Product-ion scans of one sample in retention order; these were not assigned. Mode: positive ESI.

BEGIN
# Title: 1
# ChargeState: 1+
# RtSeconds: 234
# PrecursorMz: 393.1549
119.0857 230
147.0810 234
173.0966 222
189.0908 287
199.1122 235
227.1067 330
231.1015 221
241.1235 279
255.1031 241
255.1384 241
269.1185 297
273.1132 259
283.1337 242
287.1289 232
297.1125 281
297.1489 257
301.1442 256
315.1231 330
329.1397 236
333.1342 223
343.1187 254
347.1497 239
357.1391 223
357.1698 288
361.1295 306
375.1413 366
375.1841 456
393.1527 999
END

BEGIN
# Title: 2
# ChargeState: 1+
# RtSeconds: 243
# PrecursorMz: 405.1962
107.0860 167
119.0862 164
123.0811 182
135.0807 210
137.0601 210
147.0807 213
163.0760 192
171.1173 163
173.0963 192
187.1119 172
189.0916 167
201.0920 172
227.1074 173
253.1239 203
281.1551 193
285.1133 168
299.1293 216
309.1483 161
313.1440 201
327.1231 194
327.1602 223
341.1761 247
345.1338 184
359.1864 182
369.1700 173
387.1370 218
387.1866 336
405.1911 999
END

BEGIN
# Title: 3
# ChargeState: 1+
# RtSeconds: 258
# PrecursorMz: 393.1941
107.0859 470
109.0654 483
119.0870 417
145.1018 416
159.0804 443
173.0962 470
175.0754 472
199.1116 458
201.0905 427
213.0923 472
227.1064 546
241.0862 440
255.1025 500
255.1405 622
273.1472 440
283.1351 489
297.1512 638
301.1108 493
315.1249 570
315.1622 954
329.1770 493
333.1349 490
333.1724 463
343.1571 485
361.1254 435
361.1684 655
375.1807 436
393.1935 999
END

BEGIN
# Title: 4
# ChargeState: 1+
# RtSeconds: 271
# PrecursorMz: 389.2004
107.0864 173
109.0657 176
123.0811 176
135.0804 227
149.0972 184
159.0816 209
173.0971 190
187.1129 181
227.1080 200
241.1236 228
269.1185 209
269.1543 214
283.1341 264
293.1556 173
297.1151 177
297.1507 189
311.1294 263
311.1660 442
325.1818 222
329.1398 396
329.1766 236
343.1930 216
353.1761 185
357.1316 213
357.1725 316
371.1863 471
371.2252 219
389.1972 999
END

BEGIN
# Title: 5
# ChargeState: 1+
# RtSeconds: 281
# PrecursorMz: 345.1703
86.0970 175
93.0707 141
95.0499 152
107.0861 147
121.1016 139
163.0757 140
165.0915 140
187.1125 138
211.1122 201
215.1078 138
225.0922 191
225.1278 191
239.1095 176
239.1451 212
243.1021 157
253.0865 156
253.1241 179
267.1028 161
267.1382 249
271.1336 154
285.1132 284
285.1489 339
299.1648 259
313.1075 185
313.1445 324
327.1601 441
327.1973 214
345.1698 999
END

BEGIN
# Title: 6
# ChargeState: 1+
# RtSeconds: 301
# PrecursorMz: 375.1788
95.0861 188
107.0862 157
119.0861 149
133.1015 242
159.0811 162
199.1121 145
213.1284 154
223.1124 194
227.1431 170
229.1236 171
241.1228 159
255.1383 270
269.1195 175
269.1537 239
279.1393 151
283.1336 338
297.1490 265
297.1858 201
301.1434 181
315.1231 155
315.1594 332
315.1964 183
325.1440 224
343.1541 298
343.1917 260
357.1693 370
357.2070 329
375.1788 999
END

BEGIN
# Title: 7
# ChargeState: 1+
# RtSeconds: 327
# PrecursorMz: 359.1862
93.0706 160
95.0861 166
107.0863 201
119.0860 125
133.1015 252
135.0805 168
145.1012 130
149.0963 165
161.0962 170
183.1173 160
197.1334 158
207.1172 130
211.1121 147
225.1283 235
229.1228 147
239.1077 131
239.1437 233
253.1232 156
267.1388 310
281.1541 171
285.1489 206
299.1296 145
299.1650 341
309.1497 130
327.1221 128
327.1595 299
327.1961 175
359.1838 999
END

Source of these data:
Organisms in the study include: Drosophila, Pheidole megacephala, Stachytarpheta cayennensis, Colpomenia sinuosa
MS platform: Q Exactive
Preparation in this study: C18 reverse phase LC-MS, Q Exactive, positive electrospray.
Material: seawater dissolved organic matter
Extract: methanol (100%)
Latitude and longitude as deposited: 21.63 N, 158.04 W
Method: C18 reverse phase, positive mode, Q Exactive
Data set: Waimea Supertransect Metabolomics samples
